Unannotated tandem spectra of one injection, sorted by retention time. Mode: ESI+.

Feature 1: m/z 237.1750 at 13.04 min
85.0646 100
109.1007 31
113.0597 21
179.1423 7
86.0682 5
91.0543 3
110.1041 2
67.0537 2
161.1336 2
107.0856 2

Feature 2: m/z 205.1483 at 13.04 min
149.0960 100
107.0844 43
105.0702 32
135.0814 19
93.0691 15
91.0527 14
133.0647 13
147.0794 13
79.0548 12
95.0830 10
145.1006 10
163.1088 10
150.1003 9
187.1465 8
163.1416 8
131.0862 8
121.1031 7
83.0862 7

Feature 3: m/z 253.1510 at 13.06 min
85.0642 100
113.0597 69
109.1008 40
179.1406 20
119.0846 18
237.1882 14
105.0705 13
133.1015 11
107.0820 8
147.1156 7
149.0972 7
95.0864 6
119.1130 5
161.1295 5
201.1672 4
203.1745 4
86.0667 4
110.1006 4

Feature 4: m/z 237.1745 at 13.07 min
85.0645 100
109.1012 31
113.0595 23
179.1444 5
86.0672 5
91.0547 3
161.1309 2
110.1049 2
67.0538 2
107.0855 2
105.0690 2

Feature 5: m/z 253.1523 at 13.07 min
85.0641 100
113.0598 78
109.0998 50
119.0864 45
237.1843 18
105.0687 15
179.1437 12
161.1303 9
86.0668 8
147.1176 7
120.0914 7
110.1049 7
131.0864 6
145.1033 6
149.0985 6
135.1123 5
203.1772 5
121.1037 5

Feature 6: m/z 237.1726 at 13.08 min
85.0645 100
109.1008 33
113.0598 21
179.1431 5
86.0686 5
161.1319 3
91.0533 3
110.1052 2

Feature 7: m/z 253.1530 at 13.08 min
85.0642 100
113.0581 83
119.0849 58
109.1024 35
105.0693 18
237.1867 18
133.0968 16
179.1438 16
93.0691 12
147.1148 11
161.1325 9
201.1572 8
79.0510 7
127.0889 7
149.0951 7
203.1814 7
107.0857 6
91.0558 6

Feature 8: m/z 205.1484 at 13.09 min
149.0967 100
107.0843 39
93.0694 26
105.0697 19
147.0805 19
121.1007 18
119.0857 16
163.1118 15
135.0812 15
91.0539 14
131.0837 14
148.0856 11
162.1021 11
79.0547 11
150.1015 9
133.0993 9
133.0608 8
187.1486 8

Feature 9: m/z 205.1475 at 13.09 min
149.0950 100
107.0863 33
93.0704 28
105.0689 22
135.0797 20
163.1103 16
79.0538 12
147.0802 12
119.0844 11
187.1482 10
131.0870 9
97.0635 8
150.0978 8
109.1012 8
145.1017 8
133.0650 7
147.1197 7
148.0894 6

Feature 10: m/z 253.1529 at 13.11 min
119.0853 100
85.0638 62
113.0592 39
109.1020 34
147.1161 27
105.0710 21
95.0869 21
133.1019 18
120.0870 16
121.0980 12
123.1153 11
93.0694 11
107.0826 10
179.1413 9
69.0650 8
91.0584 8
203.1721 8
159.1183 8

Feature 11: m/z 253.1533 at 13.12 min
119.0849 100
85.0637 51
105.0686 36
113.0599 34
109.1021 23
133.0984 23
147.1159 20
179.1443 19
203.1754 15
107.0845 15
237.1802 14
79.0528 11
161.1333 11
121.0986 9
93.0708 9
120.0882 9
81.0674 9
159.1117 9

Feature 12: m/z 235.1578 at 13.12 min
85.0643 100
109.1004 35
113.0591 27
179.1418 9
91.0549 5
93.0698 5
107.0856 4
147.1139 3
121.0985 3
119.0865 3
161.1341 3
133.0995 3
135.1149 2
81.0699 2
123.0769 2
67.0525 2
95.0869 2
105.0708 2

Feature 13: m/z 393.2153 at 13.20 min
376.2553 100
191.1436 29
377.2569 23
133.1012 21
95.0475 18
175.1469 16
201.1247 16
219.1339 13
201.1590 13
297.1733 11
251.1660 10
109.1015 9
141.0527 8
202.1270 8
209.1491 7
323.3948 7
125.0705 7
119.0865 7

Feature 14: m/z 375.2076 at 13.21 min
95.0490 100
83.0487 45
201.1287 44
67.0536 31
315.1957 20
173.1301 14
191.1437 13
297.1819 12
113.0976 11
231.1332 11
292.1951 11
333.1982 10
121.1002 8
96.0528 8
133.0969 8
135.1195 8
119.0849 8
302.1871 8

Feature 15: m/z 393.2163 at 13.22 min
376.2559 100
219.1339 37
297.1673 34
95.0495 32
191.1384 29
377.2669 25
201.1272 20
175.1465 17
251.1674 13
133.1012 12
191.1781 11
298.1673 9
119.0855 9
255.1589 9
203.1626 8
95.0811 8
67.0568 8
220.1424 8

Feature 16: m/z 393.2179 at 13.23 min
376.2585 100
219.1332 74
201.1261 72
191.1426 69
297.1684 51
95.0484 45
133.1020 30
377.2614 28
119.0850 27
315.1914 19
173.1333 16
83.0506 15
251.1615 14
220.1452 14
67.0527 14
298.1724 14
209.1534 13
202.1257 13

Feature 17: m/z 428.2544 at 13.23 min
201.1259 100
297.1734 68
113.0956 60
219.1389 60
95.0491 54
375.2190 50
191.1417 44
237.1497 35
315.1918 30
133.1014 26
175.1489 23
333.2041 21
376.2307 21
202.1308 19
181.0860 18
209.1547 17
231.1431 16
165.0501 16

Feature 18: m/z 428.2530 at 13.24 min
201.1277 100
297.1737 86
191.1422 71
219.1383 69
95.0472 65
113.0957 59
315.1961 55
375.2162 51
237.1474 39
175.1458 36
165.0555 28
333.2028 25
203.0730 25
231.1353 23
133.1028 22
269.1951 22
173.1315 21
298.1825 20

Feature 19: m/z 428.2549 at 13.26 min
201.1280 100
297.1724 81
95.0485 73
113.0971 69
315.1944 67
237.1499 53
175.1467 51
191.1409 51
375.2155 50
219.1348 46
203.0691 38
165.0537 35
181.0841 30
119.0831 28
95.0865 28
255.1614 25
342.1120 22
269.1899 21

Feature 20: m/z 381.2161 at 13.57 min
177.1266 100
285.1809 32
267.1740 29
159.1156 15
201.0910 14
173.0936 14
178.1338 13
105.0670 13
149.1354 12
295.1689 12
163.1189 12
285.2216 12
135.1176 11
286.1811 11
81.0695 10
205.1200 10
313.1835 10
93.0741 9

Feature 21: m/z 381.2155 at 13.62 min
177.1263 100
173.0972 17
267.1726 17
178.1292 15
285.1878 15
135.1160 15
313.1778 13
149.1347 12
95.0865 12
159.1154 11
145.1003 10
81.0759 10
205.1134 9
203.1058 9
107.0831 9
314.1803 8
295.1902 8
201.0904 7

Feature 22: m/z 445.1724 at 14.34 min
181.0867 100
219.1054 21
195.0624 19
247.0940 13
415.1761 13
182.0865 11
220.0998 5
188.0982 5
249.1084 5
138.0362 5
203.1800 5
195.1615 4
204.0846 4
221.1963 4
357.1625 4
375.1191 4

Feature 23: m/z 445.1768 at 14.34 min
181.0852 100
219.0983 36
195.0646 29
415.1707 27
247.0996 22
249.1131 14
182.0893 12
188.0818 8
220.1138 7
203.1884 6
248.0963 6
416.1987 5
429.2878 5
188.1359 5
209.1218 5
161.0674 5

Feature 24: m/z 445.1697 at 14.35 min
181.0843 100
195.0632 33
219.1003 19
247.0945 12
415.1808 10
182.0917 9
249.1055 7
248.0940 6
188.0767 5
151.0786 5
148.0438 4
203.1754 4
384.1469 4
161.1282 4
188.1291 4
305.1756 4
193.1130 4
169.0896 4

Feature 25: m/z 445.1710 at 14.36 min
181.0860 100
219.0995 32
195.0675 16
182.0877 15
415.1735 14
188.0779 10
247.0923 9
384.1578 7
196.0670 5
416.1713 4
412.3697 4
429.2991 4
109.0665 4
137.0759 3

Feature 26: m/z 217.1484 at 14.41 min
149.0955 100
174.1047 75
202.1357 71
159.0791 35
175.1065 23
173.0997 17
105.0723 17
147.0764 13
107.0854 12
121.0644 12
109.1012 11
150.0970 11
133.0616 11
121.1011 10
171.1349 9
119.0868 8

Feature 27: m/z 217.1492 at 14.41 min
174.1024 100
149.0952 87
202.1348 77
159.0795 46
79.0500 14
175.1040 14
160.0828 14
121.1008 12
157.0920 11
133.1012 10
176.1094 10
161.1009 9
147.1127 8
131.0840 8
159.1728 8
119.0860 8
173.0949 8
105.0682 7

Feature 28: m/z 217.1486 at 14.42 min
174.1026 100
149.0945 93
202.1390 65
159.0785 35
175.1281 14
161.0917 13
147.0780 12
105.0699 11
121.0652 11
150.1041 11
133.0970 9
93.0722 8
83.0845 8
157.1003 8
203.1371 7
160.0886 7
111.0762 6
91.0546 6

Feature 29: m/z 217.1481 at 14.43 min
149.0963 100
174.1043 97
202.1364 95
159.0797 40
175.1037 26
150.0943 12
105.0679 11
147.0837 11
160.0892 9
121.1057 8
133.0959 8
203.1458 7
135.0871 7
121.0679 6
152.1153 6
161.1303 6
95.0840 6
172.0856 5

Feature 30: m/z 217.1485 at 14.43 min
149.0956 100
202.1347 85
174.1036 70
159.0793 41
175.1069 12
95.0856 11
121.1015 11
203.1409 10
161.0933 9
147.0807 9
150.0996 9
147.1133 5
162.0849 5
121.0693 5
189.1864 5
91.0583 5
105.0675 5
105.0885 4

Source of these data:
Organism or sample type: Eremophila punctata
Mass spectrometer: micrOTOF-Q II
Material: leaf extract
Setting: eremean
Phylogenetic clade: h12
Title: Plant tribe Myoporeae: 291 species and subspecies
